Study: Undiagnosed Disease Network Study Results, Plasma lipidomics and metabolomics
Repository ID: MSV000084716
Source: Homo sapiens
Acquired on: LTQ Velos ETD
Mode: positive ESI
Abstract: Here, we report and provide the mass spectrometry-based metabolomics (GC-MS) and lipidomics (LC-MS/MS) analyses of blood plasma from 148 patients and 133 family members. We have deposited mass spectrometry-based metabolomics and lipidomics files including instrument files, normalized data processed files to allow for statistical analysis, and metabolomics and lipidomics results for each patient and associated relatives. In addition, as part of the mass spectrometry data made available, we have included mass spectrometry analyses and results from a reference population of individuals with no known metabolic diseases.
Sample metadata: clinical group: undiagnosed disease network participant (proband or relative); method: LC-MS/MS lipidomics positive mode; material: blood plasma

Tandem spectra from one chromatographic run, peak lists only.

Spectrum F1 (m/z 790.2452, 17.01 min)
**+++ [50-100%]** 184.0730 / 237.0793 / 355.0696
**++ [15-50%]** 149.0447 / 266.9991 / 281.0509 / 285.0093 / 299.0614 / 341.0174 / 359.0285
**+ [0-15%]** 147.0654 / 207.0329 / 221.0841 / 223.0637 / 225.0426 / 311.0977 / 371.1022 / 415.0354 / 429.0881

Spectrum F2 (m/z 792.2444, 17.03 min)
**+++ [50-100%]** 184.0208 / 505.0522 / 743.1520
**++ [15-50%]** 281.0879 / 355.0119 / 357.0914 / 429.0577 / 430.0711 / 431.0667 / 447.0823 / 503.0599 / 504.1274 / 742.4269 / 757.0967
**+ [0-15%]** 282.0642 / 283.0619 / 299.1042 / 341.0149 / 356.0828 / 371.0957 / 372.2613 / 373.1490 / 445.1202 / 446.1718 / 519.1904 / 520.1510 / 521.0815 / 726.9745 / 741.1431 / 755.7194

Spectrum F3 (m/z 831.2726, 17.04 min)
**+++ [50-100%]** 184.0855
**++ [15-50%]** 184.9770 / 355.1078 / 489.1960 / 726.9263 / 740.8640 / 773.5229
**+ [0-15%]** 186.1108 / 224.9386 / 231.1142 / 357.2638 / 430.9628 / 441.2496 / 505.1572 / 544.3104 / 547.5955 / 579.1055 / 620.6934 / 631.2859 / 653.0281 / 711.2831 / 750.7555 / 772.5626 / 789.7885 / 796.4493 / 803.8098 / 815.0902 / 815.8557

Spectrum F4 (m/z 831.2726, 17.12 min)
**+++ [50-100%]** 184.0182 / 771.5778 / 772.5679
**++ [15-50%]** 250.2582 / 488.4350 / 489.5797 / 490.4816 / 506.5325 / 647.5206 / 711.6365 / 770.9695
**+ [0-15%]** 185.0220 / 251.2347 / 264.2846 / 476.3853 / 507.4719 / 646.6041 / 668.6902 / 679.6031 / 768.6807

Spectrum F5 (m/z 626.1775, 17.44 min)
**+++ [50-100%]** 355.0699
**++ [15-50%]** 221.0844 / 237.0794
**+ [0-15%]** 149.0448 / 163.0604 / 239.0950 / 266.9990 / 281.0511 / 285.0097 / 299.0616 / 400.9843 / 415.0370

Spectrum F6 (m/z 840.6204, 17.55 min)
**+++ [50-100%]** 782.5665
**++ [15-50%]** 781.4012
**+ [0-15%]** 502.3547 / 655.5101 / 780.5459 / 822.7484

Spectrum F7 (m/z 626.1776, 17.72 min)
**+++ [50-100%]** 355.0697
**++ [15-50%]** 221.0843 / 237.0793 / 281.0511
**+ [0-15%]** 149.0448 / 163.0605 / 239.0950 / 266.9988 / 285.0096 / 299.0616 / 371.0648 / 400.9843 / 415.0367

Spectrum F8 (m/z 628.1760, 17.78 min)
**+++ [50-100%]** 355.0698 / 357.0673
**++ [15-50%]** 237.0792 / 356.0700
**+ [0-15%]** 163.0603 / 221.0842 / 222.0848 / 223.0809 / 238.0798 / 239.0766 / 281.0512 / 283.0485 / 299.0624 / 373.0613 / 402.9824 / 417.0340 / 491.0535

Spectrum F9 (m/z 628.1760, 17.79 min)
**+++ [50-100%]** 237.0353 / 355.0426 / 357.0321 / 578.9549
**++ [15-50%]** 238.0798 / 239.0615 / 341.2629 / 356.0518 / 595.0500 / 611.2355
**+ [0-15%]** 342.3528 / 373.0487 / 610.6191

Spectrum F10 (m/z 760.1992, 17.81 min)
**+++ [50-100%]** 184.0731
**++ [15-50%]** 185.0768 / 186.0776 / 355.0696
**+ [0-15%]** 164.0081 / 223.0635 / 281.0510 / 285.0092 / 299.0612 / 619.4685

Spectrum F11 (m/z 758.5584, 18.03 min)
**+++ [50-100%]** 184.0649
**++ [15-50%]** 185.0601
**+ [0-15%]** 186.1456 / 634.5274

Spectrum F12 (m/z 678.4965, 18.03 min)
**+++ [50-100%]** 537.4781
**+ [0-15%]** 109.1009 / 184.0732 / 535.4712 / 536.4747

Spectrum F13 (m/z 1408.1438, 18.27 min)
**+++ [50-100%]** 703.4959 / 704.4896 / 886.5565 / 887.5557
**++ [15-50%]** 705.4881 / 888.5306

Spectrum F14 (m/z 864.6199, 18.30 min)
**+++ [50-100%]** 806.4907
**++ [15-50%]** 846.5864
**+ [0-15%]** 520.5349 / 521.6332 / 522.5829

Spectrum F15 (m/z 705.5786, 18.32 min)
**+++ [50-100%]** 184.0730
**++ [15-50%]** 185.0766
**+ [0-15%]** 186.0774

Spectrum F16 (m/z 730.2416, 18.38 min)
**+++ [50-100%]** 681.1577
**++ [15-50%]** 237.0674
**+ [0-15%]** 311.1005 / 680.2313

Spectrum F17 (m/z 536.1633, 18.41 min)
**+++ [50-100%]** 281.0511 / 299.0616
**++ [15-50%]** 147.0656 / 149.0448 / 341.0176 / 344.9764 / 415.0368
**+ [0-15%]** 167.0555 / 221.0843 / 223.0638 / 239.0949 / 326.9657 / 359.0287

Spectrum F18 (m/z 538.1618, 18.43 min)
**+++ [50-100%]** 149.0448 / 281.0511 / 283.0483 / 299.0614 / 301.0588 / 417.0347
**++ [15-50%]** 147.0655 / 151.0415 / 221.0845 / 282.0515 / 300.0617 / 328.9632 / 343.0154 / 346.9736
**+ [0-15%]** 150.0437 / 167.0554 / 222.0842 / 223.0659 / 225.0594 / 239.0959 / 326.9648 / 327.9647 / 341.0180 / 342.0177 / 344.9757 / 345.9779 / 357.0674 / 359.0292 / 360.0291 / 361.0259 / 415.0365 / 416.0369 / 505.1056

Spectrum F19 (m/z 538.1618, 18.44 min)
**+++ [50-100%]** 521.0165
**++ [15-50%]** 505.0316
**+ [0-15%]** 280.9731 / 281.9619 / 282.9834

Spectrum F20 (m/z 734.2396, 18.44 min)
**+++ [50-100%]** 183.9823 / 684.9756
**+ [0-15%]** 184.9496 / 236.9999 / 239.0682

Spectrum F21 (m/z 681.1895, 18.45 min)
**+++ [50-100%]** 237.0792
**++ [15-50%]** 163.0604
**+ [0-15%]** 149.0448 / 181.0710 / 221.0842 / 225.0426 / 281.0511 / 299.0612 / 311.0982 / 355.0695

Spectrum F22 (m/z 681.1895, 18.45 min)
**+++ [50-100%]** 237.0821
**+ [0-15%]** 163.0130 / 207.0272 / 311.1128 / 385.0868 / 459.0802

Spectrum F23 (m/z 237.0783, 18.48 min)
**+++ [50-100%]** 195.0758 / 237.0747
**++ [15-50%]** 73.0421 / 104.0086 / 125.0229 / 138.9535
**+ [0-15%]** 89.0995 / 119.1417 / 171.0852 / 179.1534 / 217.9909

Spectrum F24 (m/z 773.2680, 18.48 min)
**+++ [50-100%]** 184.0730
**++ [15-50%]** 185.0768
**+ [0-15%]** 169.8504 / 186.0774 / 466.7033

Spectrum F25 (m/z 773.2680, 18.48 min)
**+++ [50-100%]** 183.9713 / 185.0164
**++ [15-50%]** 186.1155 / 648.3501 / 713.4111
**+ [0-15%]** 186.8683 / 309.1040 / 341.3143 / 369.4333 / 388.2731 / 459.4976 / 460.3792 / 464.3011 / 503.1144 / 535.5255 / 610.0119 / 620.3451 / 639.3965 / 668.5844 / 714.4998 / 741.5057 / 743.4855 / 755.5013

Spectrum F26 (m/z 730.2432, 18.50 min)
**+++ [50-100%]** 681.0908
**++ [15-50%]** 236.9877
**+ [0-15%]** 680.4454

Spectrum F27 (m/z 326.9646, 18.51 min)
**+++ [50-100%]** 183.0295
**++ [15-50%]** 122.9351 / 136.1118 / 175.0922 / 205.7622 / 207.1318 / 245.0903 / 267.0249 / 273.1724 / 309.1966 / 310.2634
**+ [0-15%]** 132.9901 / 195.0891 / 205.0754 / 253.1701 / 269.7992

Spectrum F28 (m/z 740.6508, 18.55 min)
**+++ [50-100%]** 184.0267
**++ [15-50%]** 185.0276
**+ [0-15%]** 186.0166 / 722.5929

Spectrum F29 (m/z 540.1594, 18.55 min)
**+++ [50-100%]** 149.0448 / 283.0482 / 301.0592 / 419.0325
**++ [15-50%]** 147.0654 / 151.0414 / 281.0510 / 282.0512 / 284.0486 / 285.0453 / 299.0609 / 300.0616 / 302.0598 / 303.0560 / 417.0359 / 418.0351
**+ [0-15%]** 149.0622 / 150.0437 / 167.0550 / 221.0830 / 223.0788 / 224.0662 / 225.0598 / 241.0920 / 328.9635 / 329.9645 / 330.9609 / 343.0149 / 344.0175 / 345.0127 / 346.9734 / 347.9748 / 348.9727 / 361.0266 / 363.0283 / 507.1003

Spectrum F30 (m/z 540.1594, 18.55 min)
**+++ [50-100%]** 523.0450
**++ [15-50%]** 507.0305
**+ [0-15%]** 283.0094 / 285.0743 / 522.1644
